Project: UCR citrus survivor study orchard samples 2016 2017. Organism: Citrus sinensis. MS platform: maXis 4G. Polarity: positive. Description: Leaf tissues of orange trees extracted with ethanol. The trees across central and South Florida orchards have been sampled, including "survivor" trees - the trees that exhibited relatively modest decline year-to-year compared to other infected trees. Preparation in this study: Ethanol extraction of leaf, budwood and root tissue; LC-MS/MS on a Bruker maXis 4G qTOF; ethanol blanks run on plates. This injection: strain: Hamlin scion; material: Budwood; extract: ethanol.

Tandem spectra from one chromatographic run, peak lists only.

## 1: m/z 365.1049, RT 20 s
{"productMz": [134.9982, 145.0501, 160.0765, 166.0524, 167.9620, 185.0372, 191.0332, 203.0533, 204.0573, 223.0307, 224.9253, 264.9856, 281.0211, 283.9580, 285.0172, 343.9989, 363.1261, 365.1011], "relInt": [3, 5, 4, 4, 3, 7, 3, 26, 9, 4, 4, 3, 3, 3, 3, 4, 3, 100]}

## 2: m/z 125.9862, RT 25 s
{"productMz": [84.9593, 85.9655, 96.9919, 102.9704], "relInt": [100, 6, 12, 37]}

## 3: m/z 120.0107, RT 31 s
{"productMz": [78.9861, 79.0450, 79.9801, 96.9945, 115.0072, 120.0108], "relInt": [16, 5, 11, 23, 6, 100]}

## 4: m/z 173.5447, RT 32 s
{"productMz": [81.0321, 91.0378, 99.0052, 119.0171, 126.9943, 128.0163, 132.0283, 137.0276, 139.0358, 142.9891, 150.0121, 152.9811, 156.9640, 158.0001, 162.0362, 163.0354, 170.9618, 171.0420], "relInt": [6, 7, 6, 7, 8, 7, 12, 19, 11, 9, 21, 6, 6, 7, 17, 8, 5, 100]}

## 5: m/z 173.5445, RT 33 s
{"productMz": [78.9920, 80.9916, 84.9611, 85.9425, 97.0946, 101.0088, 110.0138, 115.0121, 117.0192, 119.0230, 128.0231, 132.0073, 140.9865, 142.9849, 153.0316, 161.0538, 162.0370, 171.0401], "relInt": [5, 5, 5, 5, 6, 5, 11, 4, 5, 10, 5, 6, 6, 5, 9, 5, 24, 100]}

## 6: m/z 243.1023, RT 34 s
{"productMz": [98.9724, 117.9743, 128.0602, 131.0512, 159.0457, 175.0457, 176.9342, 185.0608, 187.0394, 188.0580, 189.0640, 196.0978, 198.1312, 201.0514, 204.0511, 207.0623, 215.0687, 243.1027], "relInt": [8, 8, 10, 22, 10, 8, 11, 15, 8, 11, 17, 8, 9, 8, 11, 10, 9, 100]}

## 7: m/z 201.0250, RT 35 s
{"productMz": [110.0119, 124.9907, 130.9777, 133.0136, 139.0385, 140.9841, 148.9945, 153.9561, 157.9841, 161.8589, 162.0434, 168.0354, 171.0426, 174.9723, 176.9837, 184.9628, 189.0516, 192.9987], "relInt": [16, 12, 19, 13, 19, 14, 12, 11, 16, 19, 19, 27, 100, 13, 44, 13, 14, 12]}

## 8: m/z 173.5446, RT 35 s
{"productMz": [137.0276, 150.0123, 158.9971, 162.0361, 171.0415], "relInt": [8, 7, 3, 21, 100]}

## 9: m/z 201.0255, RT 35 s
{"productMz": [86.0937, 97.0201, 115.9793, 118.9399, 125.0452, 140.9604, 148.0406, 148.1685, 148.9881, 159.9724, 167.0155, 170.9798, 171.0427, 172.0429, 174.0068, 176.9883, 177.0410, 194.9831], "relInt": [18, 11, 10, 9, 12, 10, 10, 21, 16, 10, 24, 10, 100, 12, 12, 17, 21, 11]}

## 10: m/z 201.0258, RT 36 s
{"productMz": [87.0465, 95.0459, 119.0843, 127.0396, 128.0405, 131.0489, 148.0341, 156.0603, 158.9691, 162.0016, 162.0443, 166.9953, 168.9708, 171.0404, 172.0378, 176.9789, 180.0415, 184.9711], "relInt": [9, 7, 8, 6, 6, 6, 9, 7, 8, 8, 14, 6, 15, 100, 10, 33, 11, 9]}

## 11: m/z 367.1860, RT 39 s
{"productMz": [115.0537, 145.0217, 160.0754, 175.0877, 198.0569, 221.1937, 248.9332, 256.0822, 275.0261, 278.9275, 312.0426, 322.1210, 338.0606, 338.9068, 344.9496, 353.3492, 365.1369, 367.1831], "relInt": [10, 9, 68, 9, 9, 10, 12, 17, 35, 10, 10, 11, 10, 16, 9, 10, 33, 100]}

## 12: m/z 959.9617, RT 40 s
{"productMz": [267.0536, 297.1043, 451.4853, 536.7244, 550.7620, 601.2120, 601.9260, 625.9636, 636.9336, 741.5353, 790.0186, 825.9561, 848.8529, 890.4251, 921.7137, 922.0067, 958.0021, 959.9688], "relInt": [5, 8, 11, 5, 5, 7, 6, 6, 6, 7, 8, 6, 6, 7, 6, 33, 31, 100]}

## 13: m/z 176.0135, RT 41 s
{"productMz": [84.9607, 106.9940, 116.9756, 123.0226, 124.9862, 132.0388, 134.9438, 149.0085, 157.9722, 158.0031, 158.9700, 160.0776, 161.1100, 167.0239, 172.9914, 176.0142], "relInt": [48, 58, 29, 21, 12, 20, 16, 15, 15, 100, 26, 34, 34, 29, 26, 75]}

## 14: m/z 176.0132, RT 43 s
{"productMz": [106.9847, 125.0012, 125.9554, 138.9516, 150.0150, 150.0415, 152.0433, 156.9666, 158.0035, 158.9648, 164.0532, 166.9844, 173.9833, 176.0156], "relInt": [27, 52, 21, 19, 24, 15, 24, 33, 100, 41, 37, 19, 23, 60]}

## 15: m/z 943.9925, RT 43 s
{"productMz": [233.1927, 371.4089, 385.3955, 395.4780, 403.2731, 451.4978, 557.7044, 608.1797, 616.9294, 619.7879, 634.3854, 638.8053, 765.8864, 793.8223, 830.8699, 866.8174, 902.0071, 943.9911], "relInt": [5, 6, 6, 4, 7, 5, 5, 6, 5, 7, 5, 7, 6, 5, 5, 4, 11, 100]}

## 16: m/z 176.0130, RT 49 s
{"productMz": [102.9706, 106.9923, 116.9815, 125.0011, 132.1026, 150.0170, 156.9743, 158.0024, 172.9706], "relInt": [48, 33, 47, 36, 36, 53, 43, 100, 48]}

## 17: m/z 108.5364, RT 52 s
{"productMz": [87.0042, 95.0103, 96.0152, 97.5138, 98.5117, 98.6050, 99.5161], "relInt": [13, 6, 6, 11, 100, 4, 6]}

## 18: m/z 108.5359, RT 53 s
{"productMz": [87.0017, 95.0115, 95.9948, 96.0091], "relInt": [100, 20, 17, 46]}

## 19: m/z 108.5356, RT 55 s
{"productMz": [87.0058, 96.0098, 97.0056, 99.9522, 105.0134], "relInt": [100, 55, 45, 26, 68]}

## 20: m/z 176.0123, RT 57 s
{"productMz": [84.9620, 106.9924, 115.0326, 116.0048, 117.0131, 117.0349, 129.9789, 131.9941, 133.0415, 133.9285, 140.9585, 150.0187, 156.9622, 158.0002, 158.9721, 164.1965, 171.0498, 176.0126], "relInt": [23, 32, 33, 36, 30, 32, 39, 58, 35, 32, 26, 48, 100, 25, 35, 29, 33, 35]}

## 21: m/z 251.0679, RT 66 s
{"productMz": [85.0282, 86.0330, 97.0965, 127.0370, 130.9998, 198.9207, 207.0285, 212.9612, 215.1030, 216.9086, 219.0125, 221.0675, 228.0321, 230.0714, 232.8447, 234.9499, 248.0916, 251.0700], "relInt": [8, 9, 10, 18, 10, 11, 12, 8, 8, 8, 14, 8, 11, 31, 11, 47, 11, 100]}

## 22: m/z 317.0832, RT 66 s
{"productMz": [95.0838, 105.0317, 122.0277, 125.0614, 137.0261, 139.1122, 149.0603, 161.0463, 184.0232, 195.0648, 222.0311, 249.8777, 262.9407, 273.0902, 297.0627, 314.9315, 315.1128, 317.0856], "relInt": [8, 34, 16, 8, 22, 12, 29, 8, 10, 16, 10, 10, 9, 10, 15, 9, 16, 100]}

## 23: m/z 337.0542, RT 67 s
{"productMz": [85.0299, 105.0326, 116.0318, 126.0115, 134.0996, 143.0342, 149.0209, 199.0691, 231.1089, 235.0819, 237.0357, 273.0139, 288.9792, 294.9184, 305.9818, 308.0611, 313.9249, 337.0517], "relInt": [3, 6, 2, 2, 3, 3, 3, 3, 3, 3, 2, 3, 3, 6, 3, 3, 3, 100]}

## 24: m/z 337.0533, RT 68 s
{"productMz": [105.0327, 124.9906, 145.0470, 161.1265, 164.1615, 173.0379, 207.0730, 223.2045, 266.0250, 276.9159, 299.9229, 306.0234, 312.8917, 313.1782, 317.9323, 319.0416, 323.9942, 337.0528], "relInt": [1, 1, 1, 1, 1, 1, 1, 1, 1, 1, 1, 1, 1, 1, 1, 3, 1, 100]}

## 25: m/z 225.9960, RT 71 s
{"productMz": [105.0358, 116.9656, 130.0890, 139.0412, 147.0422, 155.9762, 156.0761, 156.9659, 161.9702, 166.9529, 169.0475, 174.9855, 175.0385, 183.0815, 184.0168, 190.1311, 194.9483, 200.0401], "relInt": [52, 88, 35, 68, 35, 100, 35, 36, 41, 44, 88, 95, 74, 48, 45, 48, 50, 41]}

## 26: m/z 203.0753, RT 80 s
{"productMz": [91.0522, 106.9882, 121.0979, 128.9848, 132.0279, 140.9859, 145.0169, 145.0317, 145.0741, 159.0887, 174.9936, 177.0100, 178.9775, 184.9668, 191.0563, 194.0735, 201.0433, 203.0767], "relInt": [10, 16, 12, 11, 16, 13, 12, 11, 11, 12, 19, 27, 17, 11, 36, 69, 12, 100]}

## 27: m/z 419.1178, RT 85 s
{"productMz": [81.0346, 85.0267, 99.0433, 105.0356, 127.0373, 129.0172, 139.0399, 145.0502, 147.0316, 149.0609, 171.0659, 177.0526, 195.0632, 213.0767, 237.0708, 264.0767, 279.0843, 298.0858], "relInt": [19, 42, 19, 24, 97, 18, 19, 38, 15, 20, 100, 50, 40, 57, 18, 18, 47, 20]}

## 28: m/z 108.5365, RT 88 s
{"productMz": [86.0060, 87.0042, 96.0079, 99.9464], "relInt": [74, 100, 37, 29]}

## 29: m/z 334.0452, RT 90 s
{"productMz": [77.0363, 95.0483, 98.9752, 105.0331, 106.0366, 123.0431, 147.0305, 149.0571, 158.9952, 174.9949, 177.0065, 197.0094, 215.0176, 248.9928, 285.0141, 297.0630, 298.0642], "relInt": [4, 6, 4, 100, 6, 6, 3, 9, 6, 4, 4, 3, 6, 3, 4, 24, 3]}

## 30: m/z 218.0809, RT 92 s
{"productMz": [98.9762, 105.0146, 105.0350, 106.0387, 131.0500, 145.0544, 150.9969, 158.9978, 172.0736, 173.0846, 174.0817, 177.0075, 179.0024, 198.0298, 200.0728, 205.0574, 208.0501, 218.0828], "relInt": [8, 3, 24, 4, 3, 3, 3, 4, 5, 8, 4, 5, 4, 4, 5, 5, 9, 100]}

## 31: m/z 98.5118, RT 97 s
{"productMz": [79.0174, 87.0043, 95.0109, 95.9773, 96.0106, 96.0292], "relInt": [20, 45, 24, 10, 100, 22]}

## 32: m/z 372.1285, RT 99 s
{"productMz": [106.0279, 109.0273, 124.0387, 127.0400, 128.9841, 145.0512, 147.0418, 177.0552, 178.0584, 232.0623, 250.0370, 250.0726, 268.0317, 268.0825, 269.0807, 286.0878, 370.1594, 372.1311], "relInt": [32, 5, 49, 8, 5, 7, 14, 14, 5, 6, 5, 54, 4, 100, 17, 9, 4, 78]}

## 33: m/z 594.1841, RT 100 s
{"productMz": [147.0446, 175.0434, 176.0435, 207.0648, 208.0712, 337.0999, 351.1143, 369.1165, 594.1830], "relInt": [5, 7, 3, 100, 11, 3, 4, 27, 12]}

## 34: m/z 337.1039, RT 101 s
{"productMz": [114.9976, 149.0603, 170.0387, 170.0596, 175.0770, 177.0538, 188.0700, 201.0776, 237.0324, 255.0363, 282.0640, 289.1135, 294.0822, 294.9205, 312.9311, 327.9223, 335.1864, 337.1051], "relInt": [9, 7, 7, 9, 9, 9, 8, 7, 7, 9, 7, 7, 8, 17, 9, 6, 9, 100]}

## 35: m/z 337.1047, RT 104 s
{"productMz": [105.0177, 176.0434, 176.0707, 177.0535, 188.0731, 251.0910, 272.1058, 273.0316, 284.0829, 296.0883, 297.0599, 303.0725, 312.9284, 322.0114, 330.7731, 334.0716, 335.1961, 337.1064], "relInt": [9, 9, 62, 13, 7, 5, 6, 5, 6, 5, 7, 12, 6, 10, 5, 5, 7, 100]}

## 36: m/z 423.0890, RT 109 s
{"productMz": [130.0669, 145.0269, 145.0475, 160.0476, 177.0567, 178.0492, 188.0701, 199.0374, 210.0966, 212.0713, 229.0873, 242.1175, 243.1204, 247.0399, 260.1257, 396.1056, 421.1488, 423.0917], "relInt": [11, 13, 7, 9, 36, 25, 42, 14, 11, 14, 10, 100, 15, 53, 55, 8, 8, 64]}

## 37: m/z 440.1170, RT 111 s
{"productMz": [95.0474, 109.0790, 177.0395, 192.0649, 193.0494, 193.0715, 249.0553, 253.0191, 267.0677, 269.0792, 295.0653, 308.0571, 310.9583, 313.0716, 321.1446, 351.0267, 380.0349, 408.3643], "relInt": [7, 8, 18, 100, 13, 18, 15, 8, 7, 14, 7, 11, 7, 8, 9, 7, 8, 7]}

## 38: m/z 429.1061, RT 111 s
{"productMz": [161.0930, 175.0375, 177.0564, 181.0878, 229.0773, 253.1152, 271.1193, 279.0838, 297.1057, 315.1093, 316.1200, 369.1165, 379.0900, 389.1131, 404.8594, 418.6809, 427.1539, 427.2076], "relInt": [16, 18, 27, 18, 19, 19, 43, 22, 53, 100, 29, 17, 27, 18, 23, 17, 25, 21]}

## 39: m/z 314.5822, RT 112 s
{"productMz": [119.0485, 147.0435, 149.0580, 175.0367, 189.0036, 201.0074, 207.0648, 208.0705, 222.0497, 261.0354, 279.0375, 285.0644, 287.0523, 291.0420, 294.0351, 294.0678, 296.0688, 303.0768], "relInt": [10, 35, 39, 31, 16, 9, 77, 13, 22, 30, 26, 14, 9, 10, 14, 100, 9, 41]}

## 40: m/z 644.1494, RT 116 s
{"productMz": [151.0377, 177.0541, 207.0669, 299.1356, 387.1238, 407.0709, 487.1238, 509.1087, 513.0800, 527.1171, 540.0977, 557.1417, 624.6831, 625.1718, 629.1473, 630.1381, 642.2305, 644.1433], "relInt": [31, 21, 21, 20, 26, 38, 22, 23, 28, 24, 22, 38, 24, 43, 100, 34, 26, 54]}

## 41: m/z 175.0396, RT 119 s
{"productMz": [91.0533, 113.0866, 117.0202, 120.0775, 130.0699, 139.0019, 145.0308, 149.0039, 155.0117, 157.0164, 160.9749, 164.0317, 165.0021, 169.0167, 173.0407, 175.0360], "relInt": [100, 26, 25, 26, 30, 36, 18, 22, 28, 15, 25, 54, 32, 36, 66, 74]}

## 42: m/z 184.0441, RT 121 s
{"productMz": [81.0708, 97.8620, 113.9603, 123.0832, 131.9737, 133.9809, 134.1164, 141.9524, 159.9679, 160.1495, 160.9741, 161.0841, 161.1596, 163.9667, 168.0161, 174.9829, 177.9816, 179.0495], "relInt": [8, 13, 42, 10, 37, 11, 8, 26, 100, 9, 8, 9, 8, 10, 9, 12, 26, 14]}

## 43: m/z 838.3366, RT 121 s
{"productMz": [119.0660, 177.0523, 197.1007, 207.0651, 207.0908, 225.0913, 257.1370, 297.1095, 320.0829, 380.1422, 436.0841, 439.1426, 513.1351, 541.1456, 709.2413, 810.3410, 820.3206, 838.3373], "relInt": [14, 10, 11, 18, 11, 12, 15, 9, 9, 9, 10, 18, 13, 9, 9, 15, 16, 100]}

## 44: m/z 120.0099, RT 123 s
{"productMz": [78.9832, 96.9949, 109.0315, 115.0044, 120.0105], "relInt": [11, 16, 7, 7, 100]}

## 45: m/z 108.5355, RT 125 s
{"productMz": [87.0065, 98.5128, 104.0365, 104.9993], "relInt": [13, 100, 11, 7]}

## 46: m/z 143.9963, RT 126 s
{"productMz": [84.9607, 99.9670, 117.0331, 122.0201, 123.9443, 125.9887, 128.0619, 134.0132, 135.0009, 143.9975], "relInt": [7, 6, 8, 100, 7, 15, 8, 11, 9, 8]}

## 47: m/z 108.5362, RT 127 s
{"productMz": [81.0360, 81.0717, 87.0042, 95.9951, 104.0347], "relInt": [45, 43, 100, 46, 39]}

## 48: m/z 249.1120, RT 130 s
{"productMz": [91.0509, 127.0396, 129.0668, 131.0842, 133.0642, 146.1006, 158.9971, 173.0602, 177.0031, 187.0768, 189.1031, 218.0755, 218.9903, 224.9465, 227.0161, 227.0505, 236.0663, 249.1125], "relInt": [5, 9, 6, 13, 6, 5, 5, 6, 8, 13, 7, 6, 10, 6, 6, 6, 7, 100]}

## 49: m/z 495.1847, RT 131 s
{"productMz": [167.1055, 178.0410, 182.0894, 219.0184, 229.1215, 231.1252, 245.0595, 253.1234, 275.1261, 289.0528, 323.0214, 357.6508, 381.0928, 406.0945, 439.2654, 463.1598, 493.1711, 495.1870], "relInt": [10, 6, 8, 5, 6, 7, 6, 5, 5, 30, 5, 5, 5, 6, 5, 5, 5, 100]}

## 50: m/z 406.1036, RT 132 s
{"productMz": [85.0272, 129.0580, 145.0488, 147.0685, 252.0442, 259.0450, 288.8871, 303.0812, 320.0944, 325.0779, 333.0648, 343.0999, 344.0241, 373.0082, 375.1080, 377.0605, 395.0642, 406.1017], "relInt": [24, 10, 10, 11, 9, 12, 8, 11, 10, 9, 8, 7, 13, 7, 8, 27, 16, 100]}

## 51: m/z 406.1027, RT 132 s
{"productMz": [83.0490, 99.0340, 103.0426, 127.0434, 129.0604, 177.0537, 199.0389, 210.0745, 281.0504, 325.0823, 326.0826, 359.0421, 377.0432, 387.1761, 388.1407, 401.0511, 404.1858, 406.0994], "relInt": [15, 20, 23, 27, 16, 40, 16, 18, 18, 22, 15, 24, 21, 34, 15, 17, 18, 100]}

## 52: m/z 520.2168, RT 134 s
{"productMz": [119.0495, 121.0632, 147.0417, 152.1054, 175.0375, 189.0891, 207.0649, 208.0679, 219.1030, 220.1027, 227.1663, 237.1105, 255.0842, 351.1090, 369.1193, 498.5011, 507.4981, 520.2165], "relInt": [5, 11, 11, 12, 28, 4, 86, 7, 17, 6, 3, 5, 6, 10, 6, 3, 11, 100]}

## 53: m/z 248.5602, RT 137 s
{"productMz": [105.0706, 110.9748, 116.9880, 127.0404, 151.0394, 152.0508, 158.9983, 161.0129, 171.0179, 179.0211, 185.0141, 203.0240, 220.0630, 220.9961, 221.0355, 237.0517, 245.0283, 246.0565], "relInt": [4, 3, 4, 3, 100, 3, 6, 8, 4, 5, 5, 25, 4, 5, 8, 33, 4, 17]}

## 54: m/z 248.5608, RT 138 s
{"productMz": [93.0274, 116.9898, 124.1458, 141.0579, 143.0047, 149.1002, 151.0393, 158.9972, 161.0126, 177.0081, 179.0255, 201.0579, 203.0255, 204.0283, 229.0675, 236.0924, 237.0510, 246.0592], "relInt": [12, 11, 12, 19, 23, 11, 100, 15, 16, 14, 19, 21, 38, 13, 32, 12, 39, 49]}

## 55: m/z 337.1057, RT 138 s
{"productMz": [119.0504, 154.0548, 175.0145, 177.0098, 201.0096, 207.0649, 232.9790, 269.0317, 273.9062, 287.0468, 289.2011, 290.0731, 294.9177, 299.0625, 317.1047, 325.0758, 331.1071, 337.1067], "relInt": [7, 4, 3, 5, 5, 10, 4, 5, 4, 4, 4, 5, 7, 4, 5, 6, 4, 100]}

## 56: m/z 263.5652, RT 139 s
{"productMz": [86.0448, 116.9875, 125.9975, 143.0085, 158.9956, 181.0502, 182.0551, 185.0178, 203.0247, 206.0905, 214.9159, 218.0664, 223.0807, 245.0327, 251.0687, 252.0066, 252.0588, 261.0657], "relInt": [8, 7, 8, 6, 9, 100, 17, 8, 40, 12, 7, 7, 7, 9, 12, 9, 29, 36]}

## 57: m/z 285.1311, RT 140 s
{"productMz": [94.0721, 153.0585, 180.9257, 181.0521, 182.0534, 186.0149, 203.0216, 227.0879, 229.0835, 238.9056, 239.0484, 239.1895, 252.0566, 261.0619, 263.9040, 275.0677, 283.2602, 285.1295], "relInt": [1, 1, 2, 6, 2, 1, 6, 1, 3, 2, 1, 2, 3, 11, 3, 3, 2, 100]}

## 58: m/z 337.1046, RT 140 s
{"productMz": [93.0667, 97.0272, 107.0835, 123.1176, 157.1006, 163.1529, 175.0430, 207.0645, 225.1003, 234.0231, 276.8994, 280.9490, 294.9147, 312.9306, 315.0475, 316.1129, 317.0849, 337.1056], "relInt": [4, 4, 4, 4, 5, 5, 7, 5, 5, 4, 5, 6, 8, 15, 4, 5, 5, 100]}

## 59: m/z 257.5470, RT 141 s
{"productMz": [112.9892, 119.0526, 129.0781, 140.0202, 161.0670, 179.0384, 189.0677, 201.0549, 205.0511, 213.0894, 217.0490, 229.0527, 234.9305, 234.9545, 241.1159, 243.1063, 252.9552, 254.0426], "relInt": [41, 35, 38, 37, 37, 57, 36, 53, 94, 56, 42, 100, 69, 71, 41, 38, 60, 57]}

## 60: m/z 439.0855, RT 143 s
{"productMz": [127.0414, 137.0409, 137.0597, 153.1278, 161.0643, 162.0513, 177.0557, 256.1292, 267.0152, 287.0447, 289.1232, 310.0697, 353.0858, 363.0783, 395.1954, 437.1462, 437.2290, 439.0874], "relInt": [12, 11, 18, 17, 10, 12, 18, 11, 17, 12, 13, 12, 13, 12, 17, 26, 14, 100]}

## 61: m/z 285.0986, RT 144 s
{"productMz": [120.9551, 124.0251, 129.0334, 159.1166, 175.0343, 177.0079, 196.8805, 197.0854, 203.0271, 207.0543, 219.0176, 233.0798, 242.0804, 243.0798, 247.0373, 251.0910, 280.9563, 285.1018], "relInt": [16, 14, 20, 16, 21, 18, 18, 17, 16, 18, 21, 46, 100, 23, 15, 50, 18, 56]}

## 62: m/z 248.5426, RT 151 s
{"productMz": [120.9844, 127.0364, 137.0219, 143.0489, 159.0816, 173.0599, 189.0576, 189.1774, 192.0797, 204.0783, 206.9716, 207.0658, 220.0646, 221.0217, 224.9242, 228.9888, 229.0417, 231.1001], "relInt": [42, 42, 75, 44, 66, 64, 44, 58, 55, 86, 44, 47, 52, 100, 47, 56, 50, 70]}

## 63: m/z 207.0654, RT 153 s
{"productMz": [84.9599, 119.0494, 122.0352, 125.9866, 138.9648, 147.0006, 147.0425, 157.0359, 162.0107, 165.0067, 175.0184, 175.0414, 176.0463, 177.0413, 182.9815, 184.9639, 202.0916, 207.0666], "relInt": [20, 26, 13, 20, 11, 12, 18, 17, 11, 11, 11, 11, 21, 12, 14, 16, 11, 100]}

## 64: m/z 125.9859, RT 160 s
{"productMz": [84.9599, 102.9628, 125.9860], "relInt": [100, 18, 13]}

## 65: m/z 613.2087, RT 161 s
{"productMz": [85.0267, 129.0549, 150.0896, 153.0161, 175.0362, 177.0555, 207.0685, 263.0553, 271.0569, 303.0872, 304.0896, 316.0736, 337.1185, 345.1117, 449.1453, 465.1548, 610.2433, 613.2102], "relInt": [7, 9, 4, 4, 4, 11, 15, 4, 4, 39, 9, 4, 4, 4, 5, 7, 7, 100]}

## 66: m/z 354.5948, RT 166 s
{"productMz": [85.0287, 112.9941, 153.0198, 177.0536, 201.0071, 203.0235, 219.0173, 237.0358, 253.0630, 269.0316, 293.0862, 303.0162, 303.0836, 304.0837, 325.0759, 334.0784, 334.2484, 343.0876], "relInt": [14, 10, 29, 20, 11, 13, 18, 7, 9, 8, 7, 8, 52, 10, 18, 34, 8, 100]}

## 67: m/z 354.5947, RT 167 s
{"productMz": [85.0303, 153.0176, 177.0524, 179.9826, 201.0561, 207.0227, 208.0629, 219.0198, 231.0177, 237.0302, 261.0513, 303.0841, 304.0772, 316.0752, 325.0754, 334.0797, 334.7842, 343.0866], "relInt": [19, 48, 15, 12, 38, 15, 20, 15, 20, 14, 12, 100, 16, 18, 26, 37, 16, 70]}

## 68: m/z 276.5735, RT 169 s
{"productMz": [98.9744, 119.0498, 124.9900, 143.0024, 147.0450, 161.0120, 175.0377, 177.0065, 203.0291, 207.0644, 208.0673, 221.0328, 222.0479, 234.9502, 237.9535, 242.0630, 247.0500, 256.0637], "relInt": [10, 17, 11, 15, 10, 16, 54, 10, 9, 100, 14, 21, 55, 28, 10, 13, 9, 32]}

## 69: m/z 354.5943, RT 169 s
{"productMz": [167.0694, 168.0929, 175.0395, 181.0457, 191.0222, 201.0526, 207.0609, 219.0179, 221.0355, 221.0512, 237.0265, 249.1191, 301.0699, 302.0845, 303.0872, 333.0703, 334.0890, 343.0853], "relInt": [54, 18, 26, 17, 19, 17, 17, 22, 18, 16, 19, 22, 100, 23, 26, 23, 17, 28]}

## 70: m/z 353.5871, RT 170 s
{"productMz": [167.0686, 168.0704, 189.0129, 199.0717, 237.0267, 241.0670, 286.0472, 287.0542, 301.0717, 302.0761, 303.0821, 303.1036, 311.0431, 315.0903, 320.0725, 325.0737, 333.0810, 334.0872], "relInt": [24, 18, 11, 13, 10, 14, 19, 15, 100, 12, 11, 11, 11, 13, 11, 13, 33, 36]}

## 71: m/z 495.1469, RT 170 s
{"productMz": [143.1214, 177.0594, 178.0579, 179.0394, 189.0560, 209.0694, 227.1465, 245.1129, 267.0721, 295.0882, 336.0974, 409.0557, 409.1084, 414.6717, 453.1857, 455.1950, 465.1129, 495.1499], "relInt": [4, 8, 11, 5, 8, 6, 5, 6, 5, 5, 4, 7, 36, 6, 5, 5, 5, 100]}

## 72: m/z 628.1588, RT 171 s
{"productMz": [147.0467, 167.0684, 177.0529, 195.0286, 207.0695, 219.1030, 258.0546, 301.0746, 303.0915, 317.0691, 336.0970, 341.2301, 341.2690, 393.0538, 461.1025, 479.1194, 587.2017, 609.1739], "relInt": [44, 47, 39, 32, 46, 100, 38, 89, 68, 36, 35, 32, 75, 74, 29, 47, 33, 54]}

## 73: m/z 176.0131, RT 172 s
{"productMz": [106.9901, 117.0247, 145.0256, 149.0572, 156.9697, 158.0023, 160.0291, 172.9694, 176.0111], "relInt": [34, 32, 35, 41, 24, 100, 31, 41, 16]}

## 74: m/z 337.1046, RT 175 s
{"productMz": [119.0537, 127.0401, 131.0876, 141.0742, 171.0986, 177.0532, 222.0431, 237.8471, 247.0474, 273.0226, 278.9033, 279.1045, 294.9199, 299.0421, 301.0619, 302.1125, 312.9363, 337.1062], "relInt": [4, 7, 4, 5, 5, 14, 5, 4, 4, 4, 7, 5, 12, 5, 5, 4, 5, 100]}
